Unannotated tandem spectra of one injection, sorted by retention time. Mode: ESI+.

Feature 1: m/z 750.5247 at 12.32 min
• 107.083   8%
• 145.099   7%
• 161.130   8%
• 184.069   55%
• 185.072   12%
• 203.174   11%
• 266.276   13%
• 279.261   12%
• 292.297   6%
• 330.269   9%
• 361.264   59%
• 362.269   10%
• 364.251   30%
• 387.279   100%
• 388.283   30%
• 390.266   14%
• 609.508   14%
• 611.516   9%

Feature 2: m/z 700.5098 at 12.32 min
• 95.083   7%
• 97.102   3%
• 133.099   4%
• 151.146   4%
• 184.066   3%
• 263.232   7%
• 266.280   8%
• 279.260   11%
• 280.266   4%
• 311.250   3%
• 313.265   11%
• 337.265   100%
• 338.268   21%
• 339.275   4%
• 364.252   19%
• 365.256   5%
• 559.496   7%
• 560.498   6%

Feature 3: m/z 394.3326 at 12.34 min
• 114.029   1%
• 130.918   1%
• 133.944   1%
• 134.092   17%
• 135.094   2%
• 173.006   1%
• 174.986   1%
• 178.201   1%
• 188.222   1%
• 244.241   1%
• 245.028   1%
• 277.134   1%
• 282.215   1%
• 296.033   1%
• 322.242   3%
• 323.249   5%
• 342.229   1%
• 394.332   100%

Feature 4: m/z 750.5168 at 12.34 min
• 119.081   9%
• 121.097   10%
• 133.096   10%
• 161.126   7%
• 184.067   39%
• 203.172   12%
• 269.217   9%
• 305.272   7%
• 361.261   100%
• 362.264   23%
• 363.272   7%
• 364.248   12%
• 387.275   40%
• 388.278   12%
• 390.262   28%
• 391.262   8%
• 609.500   14%
• 610.503   8%

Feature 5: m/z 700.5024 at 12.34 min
• 109.099   4%
• 155.009   5%
• 175.141   6%
• 263.228   7%
• 266.274   8%
• 279.259   12%
• 280.262   6%
• 306.268   6%
• 311.246   5%
• 313.261   11%
• 337.261   100%
• 338.264   24%
• 339.271   5%
• 364.249   26%
• 365.248   6%
• 559.489   10%
• 560.490   4%
• 561.503   4%

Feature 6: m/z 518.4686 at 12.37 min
• 184.065   9%
• 209.176   5%
• 250.242   16%
• 251.231   6%
• 262.240   100%
• 262.300   8%
• 263.241   21%
• 264.253   6%
• 277.306   7%
• 280.248   39%
• 280.293   5%
• 291.183   6%
• 403.229   6%
• 459.238   5%
• 499.339   7%
• 500.465   6%
• 515.355   5%
• 515.417   5%

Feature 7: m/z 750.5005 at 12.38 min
• 105.064   6%
• 119.079   9%
• 121.094   5%
• 133.094   9%
• 147.109   5%
• 171.107   5%
• 184.064   11%
• 203.168   12%
• 269.211   7%
• 292.282   11%
• 305.265   7%
• 361.253   100%
• 362.257   24%
• 387.268   5%
• 390.255   25%
• 391.255   6%
• 609.487   8%
• 610.493   5%

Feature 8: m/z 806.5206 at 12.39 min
• 146.974   34%
• 184.063   100%
• 185.066   4%
• 601.484   8%
• 623.464   26%
• 624.468   11%
• 747.449   17%
• 748.452   10%
• 806.520   28%

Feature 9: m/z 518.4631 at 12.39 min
• 95.077   4%
• 105.064   4%
• 122.105   4%
• 139.106   4%
• 165.864   6%
• 169.175   5%
• 184.067   4%
• 209.178   4%
• 220.206   4%
• 250.238   14%
• 260.217   4%
• 262.236   100%
• 263.241   29%
• 280.248   22%
• 281.250   5%
• 282.255   8%
• 282.311   4%
• 518.461   12%

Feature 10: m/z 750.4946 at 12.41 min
• 95.080   4%
• 119.078   6%
• 129.046   5%
• 133.092   7%
• 147.107   5%
• 175.137   5%
• 184.061   12%
• 203.165   12%
• 269.208   9%
• 292.280   11%
• 305.262   7%
• 330.257   6%
• 361.250   100%
• 362.253   24%
• 390.250   30%
• 391.255   7%
• 464.280   5%
• 609.482   9%

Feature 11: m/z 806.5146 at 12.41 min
• 146.973   49%
• 184.062   100%
• 185.064   5%
• 601.479   14%
• 602.482   6%
• 623.459   31%
• 624.464   14%
• 747.443   25%
• 748.447   11%
• 806.512   39%

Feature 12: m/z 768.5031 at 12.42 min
• 121.093   4%
• 163.138   4%
• 184.062   100%
• 185.064   6%
• 265.232   6%
• 332.274   6%
• 363.263   3%
• 627.492   60%
• 628.497   36%
• 629.498   9%
• 766.518   6%

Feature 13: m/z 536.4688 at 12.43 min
• 236.224   6%
• 250.235   14%
• 252.248   4%
• 256.247   4%
• 262.236   100%
• 263.237   18%
• 264.248   20%
• 280.243   15%
• 281.247   4%
• 282.261   4%
• 518.462   5%

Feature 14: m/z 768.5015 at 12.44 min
• 124.991   3%
• 184.061   100%
• 185.064   8%
• 627.490   31%
• 628.494   17%
• 629.495   4%
• 766.520   4%

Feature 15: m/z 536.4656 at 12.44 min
• 85.864   4%
• 121.091   7%
• 167.158   4%
• 184.066   4%
• 213.004   4%
• 219.198   4%
• 236.220   7%
• 250.236   12%
• 252.252   8%
• 262.234   100%
• 263.239   16%
• 264.250   39%
• 265.254   5%
• 280.243   16%
• 281.244   6%
• 282.258   10%
• 282.327   4%
• 518.453   5%

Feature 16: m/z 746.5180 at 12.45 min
• 119.077   5%
• 124.993   3%
• 133.093   5%
• 145.091   3%
• 147.106   4%
• 184.061   100%
• 185.064   8%
• 203.166   6%
• 269.207   4%
• 292.279   4%
• 305.259   4%
• 330.255   3%
• 361.249   45%
• 390.249   15%
• 603.482   4%
• 605.506   4%
• 609.480   8%
• 746.517   4%

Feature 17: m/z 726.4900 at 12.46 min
• 95.080   10%
• 105.062   6%
• 121.093   11%
• 123.109   15%
• 163.140   7%
• 263.216   11%
• 306.258   8%
• 337.250   100%
• 338.253   16%
• 339.264   27%
• 361.247   16%
• 362.251   7%
• 363.262   8%
• 364.235   6%
• 390.245   25%
• 585.484   8%
• 586.481   7%
• 589.477   15%

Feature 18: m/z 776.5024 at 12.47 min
• 133.092   14%
• 146.971   47%
• 163.995   15%
• 175.137   17%
• 184.061   100%
• 184.095   13%
• 185.064   19%
• 292.280   17%
• 361.249   30%
• 385.242   13%
• 387.263   81%
• 388.266   20%
• 390.247   25%
• 391.250   20%
• 575.462   15%
• 597.440   48%
• 635.500   13%
• 721.428   23%

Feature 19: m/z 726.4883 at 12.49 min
• 107.078   6%
• 109.093   7%
• 121.091   11%
• 133.092   5%
• 177.154   6%
• 263.217   7%
• 305.260   5%
• 306.258   8%
• 337.248   100%
• 338.249   14%
• 339.263   18%
• 361.243   14%
• 362.249   5%
• 363.261   9%
• 364.235   8%
• 390.250   15%
• 585.481   10%
• 586.487   10%

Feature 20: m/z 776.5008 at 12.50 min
• 107.077   19%
• 119.081   18%
• 146.971   56%
• 147.103   18%
• 184.059   100%
• 185.061   23%
• 292.279   17%
• 361.246   72%
• 387.264   79%
• 388.265   43%
• 390.246   33%
• 416.259   38%
• 575.461   19%
• 597.441   53%
• 635.495   18%
• 637.502   28%
• 721.419   60%
• 774.498   19%

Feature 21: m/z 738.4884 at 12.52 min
• 107.081   15%
• 109.095   17%
• 131.082   20%
• 146.974   19%
• 184.059   39%
• 269.209   16%
• 280.285   16%
• 293.270   29%
• 361.246   100%
• 362.251   28%
• 378.251   19%
• 379.255   16%
• 452.276   16%
• 484.243   21%
• 597.482   15%
• 601.477   58%
• 681.431   22%
• 736.442   16%

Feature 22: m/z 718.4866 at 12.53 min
• 99.075   4%
• 124.992   11%
• 165.156   5%
• 184.060   100%
• 185.061   8%
• 239.222   8%
• 265.235   6%
• 308.271   7%
• 309.272   4%
• 313.245   3%
• 314.249   3%
• 339.268   4%
• 422.282   4%
• 575.463   4%
• 577.477   63%
• 578.478   17%
• 579.477   7%
• 651.346   3%

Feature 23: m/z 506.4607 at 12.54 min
• 96.074   5%
• 100.073   6%
• 135.108   5%
• 138.088   5%
• 167.794   5%
• 181.940   6%
• 229.037   5%
• 236.225   5%
• 238.238   7%
• 240.235   6%
• 249.183   5%
• 250.237   100%
• 251.239   22%
• 264.253   22%
• 268.246   15%
• 282.263   5%
• 331.161   5%
• 451.127   5%

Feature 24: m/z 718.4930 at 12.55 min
• 109.094   3%
• 135.110   3%
• 137.125   3%
• 184.062   48%
• 185.067   3%
• 239.218   5%
• 247.231   4%
• 265.235   6%
• 308.275   9%
• 313.254   4%
• 314.256   3%
• 339.268   4%
• 575.466   4%
• 577.481   100%
• 578.483   39%
• 579.485   15%

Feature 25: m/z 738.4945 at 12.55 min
• 133.094   15%
• 163.997   25%
• 185.118   11%
• 203.169   14%
• 280.284   19%
• 293.269   21%
• 306.259   12%
• 361.250   100%
• 362.252   49%
• 378.251   44%
• 379.258   17%
• 536.474   12%
• 551.469   14%
• 577.492   15%
• 598.487   13%
• 599.467   24%
• 601.480   36%
• 697.425   15%

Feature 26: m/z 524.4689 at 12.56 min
• 238.238   13%
• 250.237   100%
• 251.240   23%
• 264.251   18%
• 265.255   5%
• 268.246   18%
• 269.250   4%
• 506.458   3%

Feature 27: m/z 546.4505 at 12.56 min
• 135.038   7%
• 169.092   7%
• 240.090   7%
• 266.269   9%
• 291.219   9%
• 311.965   9%
• 327.939   6%
• 329.045   10%
• 359.204   7%
• 360.150   8%
• 371.958   7%
• 389.287   8%
• 391.947   7%
• 435.268   7%
• 454.735   7%
• 461.222   7%
• 544.147   9%
• 546.450   100%

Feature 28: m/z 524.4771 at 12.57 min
• 238.241   14%
• 239.244   3%
• 250.241   100%
• 251.243   21%
• 252.251   4%
• 264.256   17%
• 265.260   3%
• 268.250   17%
• 506.466   4%

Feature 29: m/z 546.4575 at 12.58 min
• 109.100   13%
• 184.060   9%
• 184.081   11%
• 185.064   8%
• 209.179   8%
• 265.239   12%
• 270.267   8%
• 282.253   12%
• 318.236   11%
• 406.111   8%
• 419.202   8%
• 441.855   9%
• 443.775   11%
• 459.386   11%
• 524.599   11%
• 544.270   9%
• 544.416   17%
• 546.455   100%

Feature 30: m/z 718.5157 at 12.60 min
• 95.083   4%
• 109.098   6%
• 121.099   4%
• 135.113   4%
• 184.068   15%
• 239.229   9%
• 247.235   3%
• 265.246   9%
• 308.284   8%
• 313.262   4%
• 339.275   4%
• 577.501   100%
• 578.503   47%
• 579.506   9%

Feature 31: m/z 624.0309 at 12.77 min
• 331.951   3%
• 393.966   4%
• 455.983   5%
• 475.990   7%
• 477.985   7%
• 540.002   17%
• 541.008   3%
• 558.011   6%
• 622.026   100%

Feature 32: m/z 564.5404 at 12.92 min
• 121.104   5%
• 198.221   4%
• 234.223   4%
• 236.242   6%
• 250.253   5%
• 251.260   4%
• 252.271   14%
• 262.255   50%
• 263.257   17%
• 264.271   100%
• 265.274   21%
• 280.267   7%
• 281.278   4%
• 282.281   12%
• 283.284   7%
• 290.291   5%
• 546.528   10%
• 547.533   5%

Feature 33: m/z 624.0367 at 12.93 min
• 393.972   5%
• 413.979   3%
• 415.977   3%
• 477.992   6%
• 540.010   15%
• 558.019   4%
• 622.035   100%

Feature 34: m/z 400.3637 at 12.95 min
• 105.129   5%
• 109.106   6%
• 131.087   7%
• 172.137   5%
• 190.015   7%
• 190.132   5%
• 215.006   5%
• 223.943   6%
• 256.993   7%
• 267.002   6%
• 273.153   5%
• 284.268   8%
• 306.973   6%
• 308.312   5%
• 309.187   10%
• 326.341   5%
• 382.292   7%
• 400.364   100%

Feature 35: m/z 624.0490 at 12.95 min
• 393.979   4%
• 455.997   4%
• 476.006   4%
• 478.000   6%
• 540.015   13%
• 541.022   5%
• 558.027   4%
• 622.042   100%

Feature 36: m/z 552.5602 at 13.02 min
• 250.264   15%
• 252.280   12%
• 264.281   100%
• 265.284   18%
• 278.298   10%
• 282.293   12%
• 283.297   4%
• 534.550   5%

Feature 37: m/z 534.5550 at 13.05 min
• 93.077   9%
• 95.096   8%
• 121.107   8%
• 124.096   7%
• 183.034   10%
• 238.268   8%
• 250.267   8%
• 252.283   24%
• 262.270   9%
• 264.285   100%
• 265.285   17%
• 270.306   8%
• 282.290   27%
• 295.302   7%
• 381.813   7%
• 491.388   9%
• 516.546   10%
• 534.549   15%

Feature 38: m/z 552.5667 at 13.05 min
• 236.251   3%
• 238.268   4%
• 250.266   17%
• 252.285   10%
• 253.286   4%
• 264.284   100%
• 265.287   19%
• 278.300   7%
• 282.295   17%
• 283.299   5%

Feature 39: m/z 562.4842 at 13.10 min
• 133.112   9%
• 339.132   8%
• 384.364   8%
• 414.363   15%
• 470.436   60%
• 471.436   20%
• 472.444   19%
• 493.451   9%
• 508.492   65%
• 509.497   24%
• 526.507   100%
• 526.568   9%
• 527.511   39%
• 528.511   14%
• 559.559   23%
• 560.439   12%
• 560.571   25%
• 562.479   22%

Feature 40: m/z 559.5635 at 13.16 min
• 97.110   2%
• 112.045   2%
• 165.177   2%
• 288.294   2%
• 309.366   2%
• 313.808   2%
• 322.252   2%
• 326.272   2%
• 351.317   2%
• 370.262   2%
• 431.053   2%
• 492.255   3%
• 503.102   2%
• 557.406   3%
• 557.472   3%
• 557.530   3%
• 558.002   2%
• 559.565   100%

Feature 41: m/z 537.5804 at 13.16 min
• 61.069   7%
• 95.095   15%
• 186.859   9%
• 192.198   9%
• 205.226   9%
• 252.284   20%
• 264.287   48%
• 268.323   15%
• 281.318   39%
• 282.303   100%
• 283.304   47%
• 299.331   17%
• 300.329   10%
• 323.277   8%
• 426.842   8%
• 443.323   10%
• 534.543   8%
• 535.370   29%

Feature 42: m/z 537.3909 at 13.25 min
• 145.109   19%
• 152.138   17%
• 163.102   16%
• 263.751   16%
• 264.265   100%
• 265.271   42%
• 265.299   16%
• 282.277   26%
• 307.196   16%
• 318.786   16%
• 319.798   14%
• 323.234   16%
• 354.819   15%
• 369.163   14%
• 477.445   16%
• 484.914   23%
• 534.507   15%
• 535.322   40%

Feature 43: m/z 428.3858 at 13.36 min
• 101.072   7%
• 133.103   12%
• 149.091   6%
• 170.908   4%
• 172.123   5%
• 184.073   5%
• 189.145   6%
• 225.090   5%
• 255.145   4%
• 319.301   4%
• 350.225   5%
• 354.149   5%
• 370.188   4%
• 384.322   4%
• 403.298   5%
• 413.358   11%
• 426.371   8%
• 428.385   100%

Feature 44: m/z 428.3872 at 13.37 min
• 115.964   3%
• 133.064   3%
• 154.988   3%
• 165.842   3%
• 177.088   3%
• 189.000   3%
• 207.169   4%
• 208.074   3%
• 217.014   3%
• 237.882   4%
• 270.279   3%
• 282.132   3%
• 321.268   3%
• 383.282   3%
• 397.166   3%
• 412.358   5%
• 424.331   3%
• 428.386   100%

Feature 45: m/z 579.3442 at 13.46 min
• 119.110   18%
• 126.033   12%
• 177.132   12%
• 243.085   13%
• 250.251   18%
• 259.971   14%
• 264.271   32%
• 278.286   13%
• 279.287   13%
• 299.293   18%
• 339.204   14%
• 453.213   18%
• 576.462   15%
• 576.495   12%
• 577.305   12%
• 577.365   24%
• 577.436   18%
• 579.346   100%

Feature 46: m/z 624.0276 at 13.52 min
• 393.972   6%
• 455.986   6%
• 477.988   7%
• 540.002   14%
• 558.014   8%
• 622.026   100%
• 624.030   6%

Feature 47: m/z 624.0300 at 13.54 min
• 311.939   4%
• 331.952   4%
• 393.966   4%
• 413.973   4%
• 415.967   4%
• 455.979   4%
• 475.987   5%
• 477.988   4%
• 540.003   19%
• 541.010   4%
• 558.013   6%
• 622.025   100%

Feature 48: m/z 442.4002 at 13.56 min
• 197.139   15%
• 207.080   10%
• 233.032   11%
• 246.209   12%
• 255.134   9%
• 287.071   7%
• 327.223   8%
• 339.189   10%
• 352.680   11%
• 358.147   8%
• 375.314   8%
• 386.334   13%
• 394.397   8%
• 399.220   10%
• 417.321   9%
• 428.377   8%
• 440.408   10%
• 442.399   100%

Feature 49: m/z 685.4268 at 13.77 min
• 315.139   6%
• 496.261   6%
• 551.755   5%
• 609.384   5%
• 644.000   6%
• 661.055   5%
• 682.617   8%
• 683.401   7%
• 683.464   6%
• 683.562   10%
• 685.427   100%

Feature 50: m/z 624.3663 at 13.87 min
• 186.963   4%
• 204.970   5%
• 247.925   3%
• 289.943   4%
• 291.933   4%
• 292.919   7%
• 316.025   3%
• 354.955   4%
• 393.963   5%
• 396.957   3%
• 455.974   8%
• 457.966   5%
• 477.983   10%
• 478.986   6%
• 540.001   15%
• 541.002   10%
• 622.021   100%
• 624.368   5%

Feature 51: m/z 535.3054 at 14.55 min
• 140.073   8%
• 171.060   9%
• 183.058   7%
• 184.063   8%
• 200.858   9%
• 255.974   10%
• 267.054   8%
• 277.282   8%
• 285.115   9%
• 301.125   9%
• 301.197   9%
• 318.782   10%
• 355.174   7%
• 473.156   9%
• 527.605   8%
• 532.458   7%
• 533.471   10%
• 535.313   100%

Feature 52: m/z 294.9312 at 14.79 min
• 85.900   12%
• 115.051   11%
• 115.961   100%
• 117.955   68%
• 119.949   12%
• 127.951   12%
• 133.972   18%
• 149.055   12%
• 198.089   14%
• 211.939   18%
• 224.140   12%
• 229.005   15%
• 229.949   19%
• 231.947   17%
• 242.125   10%
• 277.153   11%
• 293.130   10%
• 293.191   18%

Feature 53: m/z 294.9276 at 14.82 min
• 99.947   17%
• 115.961   51%
• 116.969   19%
• 117.957   100%
• 119.957   17%
• 133.970   21%
• 157.985   13%
• 158.959   51%
• 188.009   14%
• 213.941   13%
• 226.123   14%
• 228.830   14%
• 229.946   15%
• 237.100   15%
• 238.130   15%
• 249.956   23%
• 252.970   13%
• 268.126   14%

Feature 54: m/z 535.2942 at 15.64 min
• 141.045   10%
• 161.012   9%
• 170.090   14%
• 214.006   10%
• 233.070   9%
• 271.107   10%
• 308.991   9%
• 321.142   10%
• 351.805   10%
• 384.163   10%
• 407.232   10%
• 409.157   11%
• 470.244   9%
• 478.895   10%
• 489.432   10%
• 532.347   11%
• 533.347   15%
• 535.295   100%

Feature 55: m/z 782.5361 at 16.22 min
• 146.976   100%
• 164.987   4%
• 184.066   21%
• 265.242   4%
• 441.224   4%
• 467.235   4%
• 577.496   37%
• 578.500   13%
• 579.504   4%
• 599.477   57%
• 600.480   18%
• 601.486   5%
• 723.465   62%
• 724.469   24%
• 725.469   6%
• 780.520   3%
• 782.537   98%

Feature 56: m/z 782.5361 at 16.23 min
• 109.098   4%
• 146.976   100%
• 147.979   4%
• 184.066   14%
• 239.226   3%
• 265.242   4%
• 467.234   4%
• 577.495   30%
• 578.497   11%
• 579.503   4%
• 599.475   43%
• 600.478   20%
• 601.481   5%
• 723.463   39%
• 724.467   20%
• 725.469   5%
• 782.534   60%

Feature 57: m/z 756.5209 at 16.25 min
• 146.976   20%
• 184.067   100%
• 551.479   7%
• 573.462   9%
• 574.464   3%
• 697.448   10%
• 698.454   3%
• 756.521   12%

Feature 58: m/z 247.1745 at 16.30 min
• 107.064   16%
• 124.091   100%
• 125.095   6%
• 148.092   39%
• 149.094   5%
• 165.119   11%
• 189.119   6%

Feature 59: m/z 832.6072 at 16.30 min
• 119.089   7%
• 146.986   62%
• 184.079   85%
• 203.188   11%
• 208.006   10%
• 216.927   8%
• 478.347   9%
• 489.251   14%
• 627.556   19%
• 628.568   10%
• 649.536   100%
• 650.537   37%
• 651.541   18%
• 747.511   7%
• 773.535   63%
• 774.535   31%
• 775.533   11%
• 832.610   62%

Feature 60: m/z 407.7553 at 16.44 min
• 124.998   39%
• 163.017   66%
• 165.035   28%
• 166.063   22%
• 174.990   21%
• 181.027   37%
• 184.075   23%
• 185.010   27%
• 256.003   29%
• 329.177   24%
• 333.152   29%
• 334.159   21%
• 335.167   73%
• 336.174   23%
• 337.180   100%
• 338.189   26%
• 355.192   71%
• 356.194   32%

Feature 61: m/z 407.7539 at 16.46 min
• 124.999   54%
• 163.015   92%
• 167.012   26%
• 181.026   26%
• 184.073   37%
• 184.984   23%
• 237.990   41%
• 240.100   23%
• 256.000   33%
• 308.145   28%
• 325.145   24%
• 331.136   22%
• 333.150   37%
• 335.169   71%
• 337.181   83%
• 338.184   30%
• 355.193   100%
• 356.195   24%

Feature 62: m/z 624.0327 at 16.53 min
• 475.992   3%
• 477.988   6%
• 540.005   11%
• 558.016   4%
• 622.029   100%
• 624.033   3%

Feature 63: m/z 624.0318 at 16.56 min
• 393.968   3%
• 477.988   5%
• 540.004   13%
• 558.016   4%
• 622.029   100%
• 624.030   3%

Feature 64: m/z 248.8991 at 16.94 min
• 50.907   12%
• 112.000   9%
• 114.966   16%
• 115.960   100%
• 127.865   12%
• 128.874   9%
• 133.968   18%
• 148.082   14%
• 167.916   17%
• 172.855   11%
• 174.903   14%
• 192.911   10%
• 193.910   10%
• 202.884   11%
• 203.931   9%
• 204.884   10%
• 210.877   10%
• 226.952   15%

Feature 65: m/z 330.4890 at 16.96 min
• 156.868   21%
• 172.863   78%
• 174.899   16%
• 190.873   95%
• 197.887   34%
• 199.873   21%
• 200.868   45%
• 201.864   18%
• 202.873   67%
• 206.882   16%
• 208.882   100%
• 218.865   54%
• 226.893   45%
• 236.878   21%
• 246.863   24%
• 254.893   26%
• 264.869   48%
• 282.882   26%

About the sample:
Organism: Homo sapiens
Instrument: maXis
Study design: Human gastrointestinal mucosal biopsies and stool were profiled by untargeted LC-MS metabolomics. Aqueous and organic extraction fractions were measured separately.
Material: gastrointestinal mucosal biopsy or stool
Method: organic extract, maXis
Study: Human dataset
